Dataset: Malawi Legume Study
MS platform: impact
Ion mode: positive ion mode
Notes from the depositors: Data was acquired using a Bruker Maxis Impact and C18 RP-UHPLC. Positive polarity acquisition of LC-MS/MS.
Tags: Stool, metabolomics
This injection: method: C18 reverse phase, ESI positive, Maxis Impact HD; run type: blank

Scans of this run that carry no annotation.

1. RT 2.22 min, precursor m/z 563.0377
VS > 50 %: 293.012 | M 4–15 %: 471.281, 363.003, 344.999, 334.042, 311.026, 294.999, 294.017 | W ≤ 4 %: 546.006, 503.956, 476.009, 474.471, 399.820, 310.990

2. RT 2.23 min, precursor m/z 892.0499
VS > 50 %: 622.027 | S 15–50 %: 271.032, 156.011 | M 4–15 %: 623.030, 540.008, 477.990, 272.034 | W ≤ 4 %: 624.038, 622.976, 558.013, 455.997, 331.954, 273.025, 247.933

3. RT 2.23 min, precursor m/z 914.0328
VS > 50 %: 293.017 | S 15–50 %: 312.031, 294.020 | M 4–15 %: 886.748, 672.483, 647.895, 622.027, 518.855, 449.916, 347.290, 311.034, 295.013, 293.989, 250.913

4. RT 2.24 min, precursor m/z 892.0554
VS > 50 %: 622.029 | S 15–50 %: 271.033 | M 4–15 %: 623.029, 475.992, 329.963, 273.030, 272.031, 156.009 | W ≤ 4 %: 624.031, 621.950, 558.018, 540.008, 477.983, 455.991

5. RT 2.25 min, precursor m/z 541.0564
VS > 50 %: 271.034 | S 15–50 %: 156.013 | M 4–15 %: 509.793, 500.073, 466.510, 438.916, 363.003, 331.949, 273.028, 272.025, 271.003, 268.031, 116.036, 108.045

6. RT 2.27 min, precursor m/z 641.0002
VS > 50 %: 641.001 | S 15–50 %: 602.023 | M 4–15 %: 637.963, 622.033, 603.029, 582.014, 562.012, 542.005, 518.011, 245.938 | W ≤ 4 %: 520.018, 435.412, 351.962, 207.984

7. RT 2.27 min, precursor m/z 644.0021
VS > 50 %: 644.011, 641.002 | S 15–50 %: 641.510, 602.023 | M 4–15 %: 642.003, 603.030 | W ≤ 4 %: 631.302, 601.936, 582.014, 521.989, 416.976, 289.949, 254.922, 185.039

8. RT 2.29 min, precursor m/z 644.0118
VS > 50 %: 644.011 | S 15–50 %: 641.002 | M 4–15 %: 641.507, 602.021 | W ≤ 4 %: 642.011, 603.034, 582.027, 562.014, 537.997, 393.971, 339.224, 309.960, 206.975, 186.962

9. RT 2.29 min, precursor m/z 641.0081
VS > 50 %: 641.001 | S 15–50 %: 602.025 | M 4–15 %: 637.969, 582.010, 562.034, 561.993, 542.000, 540.011, 539.960, 538.014, 332.937, 288.986, 230.928, 185.948

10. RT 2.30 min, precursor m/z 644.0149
VS > 50 %: 644.012 | S 15–50 %: 641.004, 602.024 | M 4–15 %: 641.507 | W ≤ 4 %: 637.966, 603.041, 582.023, 562.008, 540.008, 520.007, 518.005, 373.968, 351.973, 168.003

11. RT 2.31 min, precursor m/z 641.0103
VS > 50 %: 641.001, 602.028 | M 4–15 %: 582.021, 542.007, 518.034, 465.346, 436.969, 416.000, 398.964, 334.927, 309.948, 298.711, 265.934, 238.017

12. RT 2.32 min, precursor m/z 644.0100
VS > 50 %: 644.010 | S 15–50 %: 641.002 | M 4–15 %: 641.508, 602.022 | W ≤ 4 %: 642.015, 641.659, 640.939, 639.969, 603.037, 582.012, 542.008, 270.000, 266.946, 254.926

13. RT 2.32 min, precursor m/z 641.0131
VS > 50 %: 641.004 | S 15–50 %: 602.021 | M 4–15 %: 637.967, 622.041, 582.026, 562.020, 539.997, 538.017, 521.991, 435.983, 412.805, 357.995, 248.913, 191.959

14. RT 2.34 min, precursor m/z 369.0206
VS > 50 %: 355.958, 349.007, 339.001, 331.958, 290.961, 247.934 | S 15–50 %: 329.082, 328.738, 307.929, 298.997, 298.755, 271.933, 212.924, 137.961

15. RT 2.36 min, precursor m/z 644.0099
VS > 50 %: 644.011 | S 15–50 %: 641.005 | M 4–15 %: 641.498, 602.022 | W ≤ 4 %: 642.509, 640.930, 639.614, 637.972, 603.004, 583.034, 582.010, 537.998, 265.943, 247.932

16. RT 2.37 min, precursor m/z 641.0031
VS > 50 %: 641.003, 602.024 | S 15–50 %: 582.014 | M 4–15 %: 637.969, 603.024, 597.957, 540.007, 485.866, 394.959, 288.939, 256.086, 248.983, 212.918, 192.922

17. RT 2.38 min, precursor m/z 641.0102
VS > 50 %: 641.010, 602.018 | M 4–15 %: 617.958, 597.964, 582.023, 562.008, 540.004, 518.002, 491.933, 371.966, 355.958, 337.103, 307.952, 212.917

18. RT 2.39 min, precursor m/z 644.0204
VS > 50 %: 641.009 | S 15–50 %: 641.504, 602.020 | M 4–15 %: 642.500, 642.003, 631.332, 603.028, 582.011, 562.015, 539.999, 518.008, 393.975, 356.939, 307.042

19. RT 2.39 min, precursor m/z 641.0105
VS > 50 %: 641.002, 602.024 | M 4–15 %: 637.982, 603.021, 582.015, 540.009, 504.039, 499.991, 454.898, 398.981, 329.014, 309.716, 289.938, 261.953

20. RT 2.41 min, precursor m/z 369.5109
VS > 50 %: 349.000, 348.706, 309.079, 274.935, 251.962, 245.939, 210.923 | S 15–50 %: 349.281, 309.949, 288.986, 250.940, 212.923, 121.105, 114.054

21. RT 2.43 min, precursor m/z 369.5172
VS > 50 %: 360.010, 349.005, 346.414 | S 15–50 %: 357.389, 352.378, 339.036, 336.024, 301.217, 297.993, 285.949, 275.155, 247.248, 236.946, 147.117

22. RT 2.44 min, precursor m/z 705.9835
VS > 50 %: 705.986, 644.011 | S 15–50 %: 645.014, 622.026 | M 4–15 %: 688.756, 647.020, 646.085, 602.033, 542.003, 364.792, 320.972, 263.943, 204.975, 87.056

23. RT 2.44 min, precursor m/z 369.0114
VS > 50 %: 360.018, 355.956, 247.934, 161.010 | S 15–50 %: 353.959, 348.999, 340.003, 339.244, 313.943, 290.918, 285.112, 249.946, 216.952, 161.129

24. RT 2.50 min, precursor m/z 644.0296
VS > 50 %: 641.006, 602.021 | S 15–50 %: 642.007, 641.515, 603.027 | M 4–15 %: 582.021, 561.995, 540.015, 538.013, 518.016, 393.968, 374.969, 288.934, 254.925

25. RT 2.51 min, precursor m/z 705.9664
VS > 50 %: 644.008 | S 15–50 %: 645.016, 622.031, 614.351, 602.021 | M 4–15 %: 686.995, 665.968, 643.917, 612.937, 597.083, 548.478, 204.980, 175.023, 125.989

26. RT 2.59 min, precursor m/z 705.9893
VS > 50 %: 644.008 | S 15–50 %: 705.981, 685.988, 645.008, 602.034 | M 4–15 %: 642.338, 640.989, 623.087, 622.022, 517.997, 456.948, 402.031, 351.967, 274.996

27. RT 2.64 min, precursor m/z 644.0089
VS > 50 %: 644.011 | S 15–50 %: 641.001, 602.019 | M 4–15 %: 641.499, 640.949, 603.032, 582.016, 562.016, 521.992, 520.008, 455.982, 371.974 | W ≤ 4 %: 518.010, 393.981

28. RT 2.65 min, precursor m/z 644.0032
VS > 50 %: 644.012 | S 15–50 %: 641.002, 602.023 | M 4–15 %: 641.492, 619.960, 582.011, 327.919, 185.122 | W ≤ 4 %: 641.639, 640.651, 603.018, 489.135, 301.344, 248.906

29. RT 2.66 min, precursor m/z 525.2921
VS > 50 %: 525.287 | M 4–15 %: 486.981, 484.079, 479.541, 466.238, 465.153, 464.002, 459.142, 455.972, 359.008, 357.026, 350.929, 232.979, 225.966

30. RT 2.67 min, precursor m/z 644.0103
VS > 50 %: 644.010 | S 15–50 %: 641.504, 641.002 | M 4–15 %: 602.019 | W ≤ 4 %: 642.003, 637.979, 630.980, 603.035, 601.939, 599.994, 595.868, 518.008, 287.952, 125.993

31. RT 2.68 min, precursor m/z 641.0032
VS > 50 %: 641.000, 602.020 | S 15–50 %: 582.008 | M 4–15 %: 603.025, 562.017, 561.582, 542.014, 540.017, 518.007, 416.777, 309.949, 252.933, 247.929, 210.919

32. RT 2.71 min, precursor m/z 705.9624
VS > 50 %: 644.011 | S 15–50 %: 645.017 | M 4–15 %: 685.989, 646.011, 643.950, 640.995, 602.023, 500.994, 426.986, 377.082, 356.004, 289.183, 237.949, 86.909

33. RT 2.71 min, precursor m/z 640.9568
VS > 50 %: 602.022 | S 15–50 %: 637.972, 622.045, 609.971, 582.007, 562.006, 538.023, 518.004, 501.998, 455.998, 309.950, 274.923, 248.895, 245.039

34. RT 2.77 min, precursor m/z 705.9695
VS > 50 %: 644.010 | S 15–50 %: 645.018, 602.020 | M 4–15 %: 685.966, 643.860, 622.023, 521.995, 518.016, 376.944, 245.925, 207.957, 190.991, 177.055, 177.003

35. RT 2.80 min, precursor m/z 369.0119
VS > 50 %: 247.934 | S 15–50 %: 358.016, 353.958, 348.995, 348.005, 346.196, 338.704, 332.941, 322.371, 318.948, 297.987, 229.921, 186.965, 185.977

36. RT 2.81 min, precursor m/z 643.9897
VS > 50 %: 641.008, 602.025 | S 15–50 %: 641.499, 582.028 | M 4–15 %: 637.973, 623.029, 619.956, 603.024, 540.014, 538.006, 500.671, 460.891, 327.999, 203.066

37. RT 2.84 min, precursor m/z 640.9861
VS > 50 %: 602.019 | S 15–50 %: 603.018, 582.018, 518.011 | M 4–15 %: 637.983, 622.028, 601.965, 561.997, 542.013, 538.018, 455.987, 351.960, 327.261, 289.172

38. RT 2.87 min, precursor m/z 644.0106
VS > 50 %: 644.009 | S 15–50 %: 641.001, 602.024 | M 4–15 %: 642.000, 641.503, 518.013 | W ≤ 4 %: 622.035, 603.024, 582.021, 562.010, 555.671, 542.004, 350.947, 254.925

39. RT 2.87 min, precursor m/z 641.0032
VS > 50 %: 641.004 | S 15–50 %: 602.021 | M 4–15 %: 637.970, 601.965, 600.285, 582.013, 562.007, 538.011, 518.006, 500.149, 450.890, 439.966, 422.824, 299.975

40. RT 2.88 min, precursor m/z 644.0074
VS > 50 %: 644.011 | S 15–50 %: 641.005, 602.027 | M 4–15 %: 641.508 | W ≤ 4 %: 642.013, 641.618, 640.944, 637.960, 622.031, 603.027, 582.013, 396.967, 274.934, 248.914

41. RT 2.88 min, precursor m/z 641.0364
VS > 50 %: 602.023 | S 15–50 %: 603.014, 582.020, 517.999 | M 4–15 %: 638.974, 637.984, 637.954, 623.045, 622.026, 562.027, 501.877, 373.963, 311.957, 290.928

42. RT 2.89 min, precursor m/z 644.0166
VS > 50 %: 644.011 | S 15–50 %: 641.002, 602.021 | M 4–15 %: 642.011, 641.505 | W ≤ 4 %: 642.501, 633.242, 603.023, 600.997, 582.012, 562.022, 539.999, 455.990, 186.961

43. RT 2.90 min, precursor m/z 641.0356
VS > 50 %: 602.025 | S 15–50 %: 603.029, 582.016, 457.979, 243.941 | M 4–15 %: 638.986, 637.972, 622.033, 617.954, 562.005, 538.017, 517.999, 327.147, 246.923

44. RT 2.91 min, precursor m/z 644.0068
VS > 50 %: 644.011 | S 15–50 %: 641.003 | M 4–15 %: 641.507, 603.023, 602.023 | W ≤ 4 %: 642.005, 641.454, 601.953, 582.011, 541.026, 522.001, 455.984, 454.006, 248.986

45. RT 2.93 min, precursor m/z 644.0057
VS > 50 %: 644.009 | S 15–50 %: 640.996, 602.022 | M 4–15 %: 641.990, 641.504, 603.021, 540.014, 455.986 | W ≤ 4 %: 583.020, 518.014, 434.010, 351.967, 291.951, 226.916

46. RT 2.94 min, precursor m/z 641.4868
VS > 50 %: 602.028 | S 15–50 %: 622.029, 582.011, 562.016 | M 4–15 %: 631.013, 603.018, 597.966, 542.005, 526.959, 510.586, 371.968, 360.007, 350.949, 243.976

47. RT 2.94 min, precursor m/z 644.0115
VS > 50 %: 644.010 | S 15–50 %: 641.004, 602.018 | M 4–15 %: 642.003, 641.511, 622.024, 617.962, 311.963 | W ≤ 4 %: 565.924, 562.014, 542.004, 455.978, 435.988, 212.997

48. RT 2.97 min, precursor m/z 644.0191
VS > 50 %: 644.010 | S 15–50 %: 641.002, 602.025 | M 4–15 %: 641.506, 603.021, 562.020, 393.968 | W ≤ 4 %: 622.014, 601.938, 568.971, 459.995, 435.928, 407.133, 353.838

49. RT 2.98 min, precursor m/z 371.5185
VS > 50 %: 358.009, 349.006, 339.003 | S 15–50 %: 359.014, 350.012, 347.993, 344.023, 323.052, 311.947, 308.010, 303.347, 247.936, 229.920, 212.912

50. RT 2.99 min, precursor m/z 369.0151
VS > 50 %: 364.251, 349.009, 339.995, 339.210, 313.942, 138.988, 129.058 | S 15–50 %: 298.012, 265.939, 264.077, 247.941, 245.066, 233.008, 147.116

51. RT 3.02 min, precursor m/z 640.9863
VS > 50 %: 602.029 | S 15–50 %: 622.031, 603.026, 582.013, 555.949, 509.588, 455.988, 373.980, 245.945 | M 4–15 %: 533.957, 530.640, 364.009, 254.925, 204.994

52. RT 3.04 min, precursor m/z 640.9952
VS > 50 %: 602.022 | S 15–50 %: 622.024, 617.965, 582.022, 561.996, 518.006, 371.962 | M 4–15 %: 603.019, 557.133, 540.001, 538.004, 393.969, 268.983, 228.971

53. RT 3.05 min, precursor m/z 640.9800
VS > 50 %: 602.018 | S 15–50 %: 603.022, 583.021, 582.012, 562.010 | M 4–15 %: 601.965, 557.935, 538.003, 518.006, 481.663, 455.981, 373.957, 290.931, 247.940

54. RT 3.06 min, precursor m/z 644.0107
VS > 50 %: 644.009 | S 15–50 %: 641.003 | M 4–15 %: 641.505, 603.030, 602.026 | W ≤ 4 %: 622.043, 617.970, 583.019, 562.013, 540.011, 353.963, 326.953, 281.956, 277.939

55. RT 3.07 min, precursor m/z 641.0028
VS > 50 %: 641.005, 602.020 | M 4–15 %: 637.975, 637.451, 603.017, 582.006, 578.397, 562.006, 559.936, 540.010, 475.418, 355.962, 311.946, 272.938

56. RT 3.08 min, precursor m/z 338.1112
VS > 50 %: 288.914, 244.952, 232.992, 219.054, 216.983, 216.908, 215.132, 214.945, 208.045, 197.042, 177.005, 156.979, 140.065, 123.043

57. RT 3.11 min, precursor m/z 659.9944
VS > 50 %: 659.985, 641.005 | S 15–50 %: 651.041, 650.768, 602.025 | M 4–15 %: 650.003, 642.003, 582.005, 575.009, 552.489, 495.974, 457.994, 286.936, 136.073

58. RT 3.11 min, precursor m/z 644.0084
VS > 50 %: 644.010 | S 15–50 %: 641.004, 602.024 | M 4–15 %: 641.499, 517.994 | W ≤ 4 %: 603.016, 582.014, 563.017, 455.987, 436.028, 409.498, 395.959, 364.072, 206.080

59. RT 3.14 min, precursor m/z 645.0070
VS > 50 %: 645.017, 641.506 | S 15–50 %: 642.008, 542.001, 488.026, 456.972, 454.012, 412.981, 326.998, 299.987, 298.003, 270.858, 248.939, 225.068

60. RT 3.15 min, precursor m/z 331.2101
VS > 50 %: 331.210 | S 15–50 %: 329.194 | M 4–15 %: 312.998, 311.979, 303.085, 289.236, 285.995, 285.935, 251.008, 241.980, 222.866, 218.976, 171.115, 149.056

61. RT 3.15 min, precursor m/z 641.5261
VS > 50 %: 602.020 | S 15–50 %: 637.956, 622.035, 603.015, 393.975, 212.916 | M 4–15 %: 597.964, 583.021, 582.011, 542.007, 455.985, 374.967, 319.986, 244.903

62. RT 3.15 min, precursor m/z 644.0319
VS > 50 %: 640.998, 602.021 | S 15–50 %: 641.491, 622.025 | M 4–15 %: 642.007, 619.956, 617.969, 603.038, 582.010, 562.000, 542.006, 518.008, 374.440, 352.924

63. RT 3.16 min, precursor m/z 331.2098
VS > 50 %: 331.211 | S 15–50 %: 329.185 | M 4–15 %: 306.814, 287.888, 265.254, 263.035, 183.064, 149.060, 141.007 | W ≤ 4 %: 303.150, 187.134, 182.999, 169.019, 147.115

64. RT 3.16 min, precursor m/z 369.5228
VS > 50 %: 348.997, 338.999, 247.933 | S 15–50 %: 364.284, 360.012, 348.021, 328.705, 313.936, 309.953, 309.002, 298.002, 265.941, 246.918, 224.214

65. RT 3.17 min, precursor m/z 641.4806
VS > 50 %: 602.020 | S 15–50 %: 617.999, 617.962, 562.015, 540.010, 518.003, 265.947, 252.934 | M 4–15 %: 603.036, 519.990, 309.998, 277.014, 256.969, 226.976

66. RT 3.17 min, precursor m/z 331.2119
VS > 50 %: 331.208 | M 4–15 %: 329.192, 321.956, 316.951, 307.944, 305.106, 291.157, 288.925, 253.166, 203.038, 185.043, 149.062, 129.132, 89.058

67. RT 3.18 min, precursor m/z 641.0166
VS > 50 %: 641.008, 602.028 | M 4–15 %: 617.964, 604.033, 603.042, 552.257, 543.026, 542.023, 455.981, 407.874, 373.963, 371.965, 297.997, 168.009

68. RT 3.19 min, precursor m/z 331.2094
VS > 50 %: 331.209 | S 15–50 %: 149.064 | M 4–15 %: 329.185, 287.972, 258.962, 237.157, 217.041, 208.067, 185.059, 181.051, 165.135, 149.008, 135.045, 123.081

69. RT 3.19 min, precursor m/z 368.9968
VS > 50 %: 359.252, 357.723, 349.020, 329.701, 291.988, 285.949, 254.925, 247.934, 245.940, 185.953, 173.129 | S 15–50 %: 355.177, 197.004, 192.931

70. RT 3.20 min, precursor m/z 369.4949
VS > 50 %: 360.013, 349.006, 337.299, 330.906, 327.922, 308.999, 307.719, 298.004, 247.936, 240.842, 229.921, 228.968, 181.101 | S 15–50 %: 367.175

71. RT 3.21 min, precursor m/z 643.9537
VS > 50 %: 641.002, 602.025 | S 15–50 %: 641.508, 640.508, 604.037, 582.021, 265.940 | M 4–15 %: 600.010, 520.177, 491.952, 413.981, 324.870, 244.927, 191.961

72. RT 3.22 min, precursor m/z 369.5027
VS > 50 %: 358.024, 338.728, 313.041, 259.191, 254.927, 247.935, 246.921 | S 15–50 %: 252.928, 251.932, 248.912, 224.926, 208.929, 193.954, 130.054

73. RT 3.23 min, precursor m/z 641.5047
VS > 50 %: 641.509, 602.020 | S 15–50 %: 540.010 | M 4–15 %: 639.794, 617.960, 603.035, 582.015, 519.999, 518.000, 479.973, 462.927, 452.958, 398.105, 145.017

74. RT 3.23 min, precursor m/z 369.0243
VS > 50 %: 247.931 | S 15–50 %: 363.184, 360.013, 355.952, 350.009, 349.000, 308.735, 297.994, 291.094, 288.688, 246.923, 241.193, 183.952, 141.092

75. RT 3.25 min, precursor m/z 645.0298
VS > 50 %: 641.491, 603.027 | S 15–50 %: 643.023, 642.785, 604.012, 602.020, 598.784, 482.940, 455.209, 453.935, 248.054, 242.031, 205.062, 160.966

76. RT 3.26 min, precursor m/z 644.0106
VS > 50 %: 644.012 | S 15–50 %: 641.005, 602.020 | M 4–15 %: 641.503, 622.048, 518.006 | W ≤ 4 %: 642.484, 641.149, 631.039, 617.955, 540.007, 368.877, 329.959, 288.987

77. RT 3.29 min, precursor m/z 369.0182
VS > 50 %: 349.003, 297.993 | S 15–50 %: 360.191, 360.015, 349.088, 348.731, 339.002, 313.879, 281.952, 247.935, 246.948, 246.920, 244.046, 243.938

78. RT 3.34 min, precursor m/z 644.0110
VS > 50 %: 644.014 | S 15–50 %: 641.008, 602.028 | M 4–15 %: 641.497, 640.850, 637.974, 622.022, 603.013, 582.009, 455.982, 418.459 | W ≤ 4 %: 602.878, 245.937, 163.015

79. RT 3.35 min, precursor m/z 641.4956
VS > 50 %: 641.499, 602.020 | S 15–50 %: 637.969, 631.778, 603.009, 539.995, 391.976 | M 4–15 %: 592.989, 582.003, 522.008, 477.144, 379.889, 349.009, 290.002

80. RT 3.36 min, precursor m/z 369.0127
VS > 50 %: 360.009, 349.000, 348.004, 307.995, 247.935 | S 15–50 %: 357.247, 355.957, 348.732, 337.999, 337.826, 330.999, 321.347, 280.912, 182.969

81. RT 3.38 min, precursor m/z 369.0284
VS > 50 %: 358.013, 349.004, 348.009, 339.005, 338.009, 329.002, 289.994 | S 15–50 %: 360.008, 339.750, 330.779, 298.995, 271.931, 268.924, 246.924

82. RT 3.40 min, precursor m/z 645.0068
VS > 50 %: 645.014, 641.514 | S 15–50 %: 622.036, 621.984, 602.017, 555.380, 540.011, 518.003, 482.424, 390.915, 330.954, 266.006, 246.927, 212.911

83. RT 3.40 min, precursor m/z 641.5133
VS > 50 %: 602.024 | S 15–50 %: 637.977, 622.025, 599.951, 582.012, 562.008, 168.000 | M 4–15 %: 455.996, 330.939, 306.982, 266.930, 246.922, 204.972, 100.972

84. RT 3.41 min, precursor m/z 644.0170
VS > 50 %: 644.011 | S 15–50 %: 640.998 | M 4–15 %: 641.510, 603.027, 602.021, 562.004, 477.993 | W ≤ 4 %: 535.634, 517.514, 475.996, 455.979, 384.944, 332.940, 329.966

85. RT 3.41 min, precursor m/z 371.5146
VS > 50 %: 360.012, 358.011, 349.001 | S 15–50 %: 339.002, 328.000, 307.997, 297.986, 285.949, 254.717, 247.928, 245.933, 212.915, 196.923, 120.974

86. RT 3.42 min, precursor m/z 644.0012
VS > 50 %: 641.005 | S 15–50 %: 642.015, 641.508, 602.023 | M 4–15 %: 641.367, 604.036, 603.026, 501.998, 479.492, 475.999, 331.958, 309.950, 308.938, 204.978

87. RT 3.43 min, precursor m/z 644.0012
VS > 50 %: 644.009 | S 15–50 %: 641.004, 602.026 | M 4–15 %: 641.506, 603.031 | W ≤ 4 %: 642.006, 641.348, 619.955, 578.367, 538.010, 427.988, 349.006, 254.932, 246.918

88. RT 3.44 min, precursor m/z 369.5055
VS > 50 %: 349.008, 306.994, 247.932, 225.935 | S 15–50 %: 360.207, 359.999, 358.198, 358.008, 348.008, 297.986, 291.938, 266.936, 212.917, 147.065

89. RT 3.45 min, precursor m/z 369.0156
VS > 50 %: 360.013, 357.965, 348.717, 338.999, 269.935 | S 15–50 %: 358.013, 349.009, 330.219, 318.981, 297.982, 271.991, 254.929, 247.928, 229.918

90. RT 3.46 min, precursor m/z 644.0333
VS > 50 %: 641.004 | S 15–50 %: 641.505, 602.017 | M 4–15 %: 641.999, 640.425, 637.971, 622.033, 582.006, 542.017, 540.005, 519.010, 495.242, 331.951, 185.956

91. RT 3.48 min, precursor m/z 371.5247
VS > 50 %: 360.007, 358.006, 350.003, 349.004, 348.702, 348.011, 339.000, 338.005, 328.005, 247.931 | S 15–50 %: 369.019, 303.182, 289.004, 229.923
